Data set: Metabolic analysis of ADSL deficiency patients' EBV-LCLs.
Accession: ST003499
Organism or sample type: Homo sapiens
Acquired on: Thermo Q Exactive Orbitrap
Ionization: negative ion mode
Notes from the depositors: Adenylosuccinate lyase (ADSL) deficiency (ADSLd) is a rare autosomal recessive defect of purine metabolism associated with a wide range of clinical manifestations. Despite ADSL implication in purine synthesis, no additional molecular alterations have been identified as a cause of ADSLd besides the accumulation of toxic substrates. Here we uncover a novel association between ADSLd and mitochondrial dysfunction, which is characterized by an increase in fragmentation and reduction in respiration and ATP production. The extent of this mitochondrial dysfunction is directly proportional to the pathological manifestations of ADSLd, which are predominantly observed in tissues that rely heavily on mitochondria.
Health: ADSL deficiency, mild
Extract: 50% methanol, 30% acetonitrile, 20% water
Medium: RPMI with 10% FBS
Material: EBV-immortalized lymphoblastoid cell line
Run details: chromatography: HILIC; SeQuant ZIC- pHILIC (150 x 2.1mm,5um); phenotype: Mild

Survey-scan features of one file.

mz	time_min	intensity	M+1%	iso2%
178.072	3.39	1.1e5	-	-
254.882	3.39	1.1e5	-	-
228.205	3.39	4.5e4	-	-
252.169	3.41	7.8e4	-	-
223.109	3.41	5.7e4	-	-
167.054	3.41	4.7e4	-	-
102.056	3.44	5.3e5	-	-
256.086	3.44	5.5e4	-	-
108.046	3.44	5.3e4	-	-
130.059	3.44	4.9e4	-	-
156.963	3.46	1.2e5	-	-
71.014	3.46	1.2e5	-	-
89.035	3.46	1.1e5	-	-
89.038	3.46	1.0e5	-	-
247.083	3.46	6.4e4	-	-
96.960	3.46	6.3e4	-	-
241.145	3.46	4.7e4	-	-
112.052	3.48	4.3e5	-	-
96.978	3.48	2.8e5	-	-
400.868	3.48	1.7e5	-	-
219.167	3.48	1.4e5	-	-
312.012	3.48	1.2e5	-	-
244.171	3.48	9.0e4	-	-
290.988	3.48	6.8e4	-	-
295.228	3.48	5.3e4	-	-
350.871	3.48	4.6e4	-	-
272.922	3.50	6.3e4	-	-
219.142	3.50	5.8e4	-	-
195.139	3.50	5.0e4	-	-
144.103	3.50	4.4e4	-	-
133.051	3.50	4.4e4	-	-
99.020	3.52	7.6e4	-	-
89.017	3.54	3.1e5	-	-
255.161	3.54	4.5e4	-	-
102.056	3.56	5.4e5	-	-
73.030	3.56	5.2e5	-	-
114.936	3.56	1.4e5	-	-
267.084	3.56	4.8e4	-	-
89.039	3.56	4.5e4	-	-
194.940	3.56	4.2e4	-	-
193.051	3.56	4.2e4	-	-
90.031	3.58	6.5e4	-	-
310.994	3.58	4.8e4	-	-
328.046	3.58	4.2e4	-	-
235.954	3.60	3.1e5	-	-
120.067	3.60	9.9e4	-	-
101.981	3.60	6.4e4	-	-
267.160	3.60	5.1e4	-	-
313.932	3.62	1.1e5	-	-
166.057	3.62	6.0e4	-	-
147.045	3.62	5.3e4	-	-
89.043	3.62	4.4e4	-	-
148.062	3.64	2.8e5	-	-
125.900	3.64	2.2e5	-	-
444.200	3.64	1.1e5	-	-
249.049	3.66	7.1e4	-	-
290.030	3.66	7.0e4	-	-
211.057	3.66	6.0e4	-	-
99.082	3.66	5.8e4	-	-
94.984	3.66	5.2e4	-	-
219.078	3.66	4.3e4	-	-
73.030	3.69	4.5e5	-	-
152.002	3.69	7.6e4	-	-
204.064	3.69	5.8e4	-	-
200.174	3.69	4.9e4	-	-
114.936	3.71	1.4e5	-	-
324.987	3.71	7.0e4	-	-
219.161	3.71	4.4e4	-	-
306.058	3.73	5.2e5	12	-
243.062	3.73	2.4e5	16	-
322.989	3.73	6.5e4	-	-
139.076	3.73	5.4e4	-	-
249.782	3.73	4.2e4	-	-
128.020	3.75	2.2e5	-	-
338.037	3.75	5.9e4	-	-
121.066	3.75	5.2e4	-	-
115.051	3.75	5.1e4	-	-
230.986	3.75	5.1e4	-	-
237.092	3.77	2.9e5	-	-
401.939	3.77	6.1e4	-	-
315.097	3.79	4.9e4	-	-
372.105	3.81	2.6e5	23	-
295.974	3.81	1.9e5	-	-
128.029	3.83	4.4e5	-	-
125.900	3.83	2.4e5	-	-
283.079	3.83	7.4e4	-	-
173.118	3.83	5.2e4	-	-
129.056	3.86	5.0e5	-	-
128.020	3.86	3.4e5	-	-
129.019	3.86	2.7e5	-	-
151.021	3.86	9.5e4	-	-
165.991	3.86	4.5e4	-	-
128.043	3.88	1.8e5	-	-
128.052	3.88	1.1e5	-	-
191.031	3.88	6.1e4	-	-
166.040	3.88	5.8e4	-	-
154.037	3.88	4.7e4	-	-
255.982	3.90	3.5e5	-	-
301.042	3.90	3.0e5	-	-
128.024	3.90	1.5e5	-	-
430.085	3.90	7.2e4	-	-
94.993	3.90	5.7e4	-	-
149.046	3.90	5.0e4	-	-
125.900	3.92	2.4e5	-	-
323.024	3.92	1.9e5	-	-
221.800	3.92	5.7e4	-	-
215.129	3.92	5.6e4	-	-
224.093	3.92	5.2e4	-	-
80.012	3.94	3.9e5	-	-
129.032	3.94	3.4e5	-	-
317.079	3.94	1.0e5	-	-
215.838	3.94	6.3e4	-	-
299.044	3.94	5.3e4	-	-
207.830	3.94	5.0e4	-	-
257.078	3.96	3.9e5	-	-
140.986	3.96	2.0e5	-	-
114.936	3.96	1.4e5	-	-
333.131	3.96	6.8e4	-	-
112.999	3.96	6.6e4	-	-
163.077	3.96	5.9e4	-	-
135.031	3.98	2.2e5	-	-
126.905	3.98	1.8e5	-	-
227.129	3.98	7.1e4	-	-
298.047	3.98	6.5e4	-	-
73.030	4.00	5.3e5	3	-
219.187	4.00	1.4e5	-	-
428.988	4.00	8.8e4	-	-
366.167	4.00	7.9e4	-	-
72.009	4.00	7.2e4	-	-
244.171	4.00	6.2e4	-	-
467.910	4.00	5.4e4	-	-
297.135	4.00	4.6e4	-	-
129.032	4.02	3.3e5	-	-
258.081	4.02	5.3e4	-	-
237.150	4.02	5.1e4	-	-
85.030	4.04	4.5e5	-	-
129.019	4.04	2.3e5	-	-
155.010	4.04	1.6e5	-	-
361.946	4.04	1.3e5	-	-
452.067	4.04	7.4e4	-	-
134.973	4.04	5.0e4	-	-
128.050	4.07	4.0e5	-	-
212.018	4.07	2.0e5	-	-
379.978	4.07	1.6e5	-	-
363.017	4.07	1.0e5	-	-
219.208	4.07	6.6e4	-	-
281.140	4.07	6.6e4	-	-
231.088	4.07	5.2e4	-	-
128.039	4.09	5.4e5	-	-
227.961	4.11	1.4e5	-	-
280.064	4.11	1.1e5	-	-
224.023	4.11	9.3e4	-	-
116.044	4.11	5.4e4	-	-
129.056	4.13	4.2e5	-	-
127.996	4.13	1.0e5	-	-
170.090	4.13	6.0e4	-	-
239.065	4.13	5.8e4	-	-
226.761	4.13	5.1e4	-	-
128.154	4.13	5.0e4	-	-
94.993	4.13	4.5e4	-	-
129.032	4.15	3.1e5	-	-
128.053	4.15	1.6e5	-	-
303.000	4.15	1.5e5	-	-
226.084	4.15	1.3e5	-	-
339.123	4.15	1.1e5	-	-
315.058	4.15	7.5e4	-	-
208.029	4.15	7.0e4	-	-
149.024	4.15	5.2e4	-	-
234.000	4.15	4.9e4	-	-
128.055	4.15	4.5e4	-	-
349.126	4.17	1.2e5	-	-
128.046	4.17	1.1e5	-	-
303.998	4.17	1.0e5	-	-
128.076	4.17	9.4e4	-	-
346.872	4.17	7.3e4	-	-
188.982	4.17	6.9e4	-	-
219.087	4.17	6.6e4	-	-
103.015	4.17	6.5e4	-	-
332.004	4.17	6.3e4	-	-
308.099	4.17	5.8e4	-	-
99.020	4.17	5.8e4	-	-
217.072	4.17	5.6e4	-	-
96.978	4.19	2.7e5	-	-
114.936	4.19	1.4e5	-	-
241.072	4.19	5.2e4	-	-
257.103	4.19	4.5e4	-	-
85.030	4.21	4.5e5	-	-
297.071	4.21	1.9e5	-	-
130.082	4.23	5.7e4	-	-
125.900	4.25	2.5e5	-	-
129.019	4.25	2.4e5	-	-
146.040	4.25	9.4e4	-	-
124.002	4.25	9.1e4	-	-
176.056	4.25	8.3e4	-	-
183.103	4.25	8.2e4	-	-
183.066	4.25	6.2e4	-	-
193.087	4.25	5.2e4	-	-
203.056	4.25	4.9e4	-	-
139.051	4.25	4.9e4	-	-
76.970	4.28	2.9e5	-	-
